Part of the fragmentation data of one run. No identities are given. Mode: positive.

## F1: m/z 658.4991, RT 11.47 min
m/z | relative abundance (%)
--- | ---
658.4985 | 100
546.3770 | 25
620.6555 | 20
656.4879 | 17
434.2491 | 12
547.3849 | 7
227.0732 | 6
547.4384 | 6
217.0199 | 6
201.1667 | 6

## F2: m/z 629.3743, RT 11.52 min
m/z | relative abundance (%)
--- | ---
629.3712 | 100
121.1089 | 14
159.9610 | 13
244.8394 | 11
602.8920 | 11
297.2989 | 10
299.3006 | 10
532.3795 | 10
627.4132 | 10
162.0470 | 10

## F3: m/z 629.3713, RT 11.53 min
m/z | relative abundance (%)
--- | ---
629.3719 | 100
626.4221 | 13
237.1091 | 8
226.9514 | 7
291.9313 | 7
346.1560 | 7
244.1553 | 7
196.8872 | 6
559.4885 | 6
265.1879 | 6

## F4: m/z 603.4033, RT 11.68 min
m/z | relative abundance (%)
--- | ---
603.4024 | 100
601.4666 | 15
132.9877 | 14
371.7322 | 14
355.0929 | 13
283.2637 | 12
600.3989 | 12
447.2818 | 12
600.0190 | 12
438.2329 | 11

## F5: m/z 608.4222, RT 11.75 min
m/z | relative abundance (%)
--- | ---
608.4218 | 100
593.4048 | 11
605.4165 | 11
310.3142 | 11
518.1358 | 10
109.1017 | 10
448.3146 | 10
606.6708 | 9
283.2606 | 9
299.2987 | 9

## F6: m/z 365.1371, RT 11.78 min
m/z | relative abundance (%)
--- | ---
151.0828 | 100
179.8730 | 90
132.1010 | 87
130.1093 | 81
158.9600 | 79
161.0198 | 72
97.0656 | 65
347.2175 | 60
324.3192 | 58
240.2621 | 50

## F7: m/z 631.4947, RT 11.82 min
m/z | relative abundance (%)
--- | ---
474.3106 | 100
530.3752 | 84
586.4393 | 55
531.3822 | 33
475.3144 | 31
418.2460 | 23
587.4421 | 21
476.3178 | 10
628.7401 | 9
629.4526 | 9

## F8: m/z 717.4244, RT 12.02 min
m/z | relative abundance (%)
--- | ---
497.2747 | 100
498.2815 | 26
117.0886 | 14
441.2180 | 14
226.9478 | 13
499.2909 | 12
151.1092 | 11
193.1530 | 10
186.1287 | 10
119.0933 | 10

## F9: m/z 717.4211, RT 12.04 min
m/z | relative abundance (%)
--- | ---
497.2767 | 100
498.2747 | 36
497.3398 | 18
86.0986 | 16
203.1304 | 15
674.3631 | 15
717.4240 | 15
498.3406 | 15
177.0558 | 15
222.0706 | 14

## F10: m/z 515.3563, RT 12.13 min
m/z | relative abundance (%)
--- | ---
515.3539 | 100
513.4114 | 38
104.1057 | 17
243.8978 | 17
208.9007 | 15
176.0671 | 14
415.1137 | 14
184.9866 | 14
469.3744 | 14
175.9791 | 13

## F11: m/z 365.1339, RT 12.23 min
m/z | relative abundance (%)
--- | ---
183.1817 | 100
300.1636 | 50
243.1030 | 46
363.2303 | 46
184.9806 | 45
229.0453 | 44
302.3685 | 44
225.1150 | 43
234.9435 | 39
306.1620 | 37

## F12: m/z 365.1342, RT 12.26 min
m/z | relative abundance (%)
--- | ---
162.0461 | 100
128.1428 | 81
305.1505 | 75
184.8833 | 64
303.1778 | 64
142.9353 | 63
242.1183 | 57
261.1715 | 54
336.2960 | 54
90.9744 | 51

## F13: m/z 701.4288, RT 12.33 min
m/z | relative abundance (%)
--- | ---
701.4361 | 100
698.4448 | 40
698.9544 | 38
646.3703 | 31
699.4660 | 29
645.3650 | 26
226.9518 | 22
699.3879 | 20
699.5814 | 20
111.1225 | 18

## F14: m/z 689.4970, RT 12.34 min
m/z | relative abundance (%)
--- | ---
689.4890 | 100
220.1475 | 40
346.3416 | 38
662.9244 | 37
578.3800 | 36
577.3845 | 35
243.9352 | 34
363.2126 | 34
648.0327 | 33
686.4560 | 33

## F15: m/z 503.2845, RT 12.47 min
m/z | relative abundance (%)
--- | ---
503.2818 | 100
457.2799 | 36
399.2325 | 31
371.1608 | 17
192.1193 | 16
327.1700 | 15
459.2810 | 15
373.2685 | 14
161.0165 | 14
287.1559 | 13

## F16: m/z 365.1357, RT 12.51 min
m/z | relative abundance (%)
--- | ---
277.0394 | 100
95.0893 | 87
161.0219 | 73
183.1797 | 73
88.0726 | 70
151.8158 | 63
105.0695 | 58
349.3264 | 58
217.1143 | 56
158.9646 | 53

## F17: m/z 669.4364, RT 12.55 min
m/z | relative abundance (%)
--- | ---
669.4388 | 100
226.9450 | 10
311.2940 | 10
288.1596 | 9
467.2039 | 9
310.2875 | 8
163.1469 | 7
165.0159 | 7
319.2101 | 7
362.1542 | 7

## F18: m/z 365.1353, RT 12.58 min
m/z | relative abundance (%)
--- | ---
140.1165 | 100
225.7659 | 94
90.9754 | 93
332.6680 | 89
142.9355 | 87
162.0417 | 86
176.0580 | 84
278.2376 | 79
254.1075 | 76
324.3916 | 74

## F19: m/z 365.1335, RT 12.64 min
m/z | relative abundance (%)
--- | ---
90.9761 | 100
107.9631 | 48
234.1353 | 48
184.1612 | 46
126.0467 | 45
226.9523 | 43
363.2850 | 39
365.1288 | 38
161.0173 | 34
162.9965 | 34

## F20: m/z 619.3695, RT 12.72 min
m/z | relative abundance (%)
--- | ---
619.3709 | 100
259.9125 | 17
213.1467 | 16
342.2267 | 15
357.9745 | 15
135.0045 | 14
194.0480 | 14
222.1291 | 13
354.9831 | 13
107.9668 | 13

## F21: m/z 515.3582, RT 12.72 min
m/z | relative abundance (%)
--- | ---
515.3574 | 100
176.0660 | 28
469.3192 | 22
472.2818 | 18
90.9828 | 17
213.0132 | 16
158.9658 | 15
513.4120 | 15
283.2699 | 14
256.2625 | 14

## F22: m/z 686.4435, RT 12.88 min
m/z | relative abundance (%)
--- | ---
686.4416 | 100
115.0804 | 62
684.4375 | 55
683.5888 | 50
108.9500 | 50
213.1116 | 47
226.9456 | 45
243.0612 | 44
221.1374 | 44
394.2419 | 43

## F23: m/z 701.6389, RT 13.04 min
m/z | relative abundance (%)
--- | ---
701.6380 | 100
698.6895 | 22
607.5960 | 20
699.7131 | 20
117.1280 | 16
251.1760 | 16
200.1879 | 16
565.1940 | 14
273.2871 | 14
286.2346 | 13

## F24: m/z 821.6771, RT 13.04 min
m/z | relative abundance (%)
--- | ---
685.6608 | 100
686.6653 | 44
687.6672 | 11
703.6660 | 6
530.7887 | 5
686.7607 | 5
204.1968 | 5
688.6686 | 5
163.1472 | 5
501.1467 | 4

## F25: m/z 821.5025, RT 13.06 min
m/z | relative abundance (%)
--- | ---
685.5108 | 100
686.5137 | 37
687.5144 | 20
203.1520 | 7
688.5131 | 7
312.0831 | 5
161.0958 | 5
156.1572 | 4
158.1109 | 4
175.1452 | 4

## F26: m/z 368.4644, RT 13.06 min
m/z | relative abundance (%)
--- | ---
324.3505 | 100
257.0093 | 72
212.8009 | 70
325.3564 | 70
230.1589 | 68
184.9125 | 53
352.3589 | 53
342.8040 | 50
199.8776 | 46

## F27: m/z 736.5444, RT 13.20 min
m/z | relative abundance (%)
--- | ---
226.9506 | 100
430.9120 | 61
495.2666 | 39
607.3858 | 35
362.9264 | 34
663.4537 | 34
158.9614 | 30
551.3284 | 27
336.9207 | 24
608.0886 | 20

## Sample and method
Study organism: Homo sapiens
MS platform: maXis
Preparation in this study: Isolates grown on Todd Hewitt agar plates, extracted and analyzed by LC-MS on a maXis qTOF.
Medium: Todd Hewitt agar
Material: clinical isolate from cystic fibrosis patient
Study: CF Strains Todd Hewitt Agar
Accession: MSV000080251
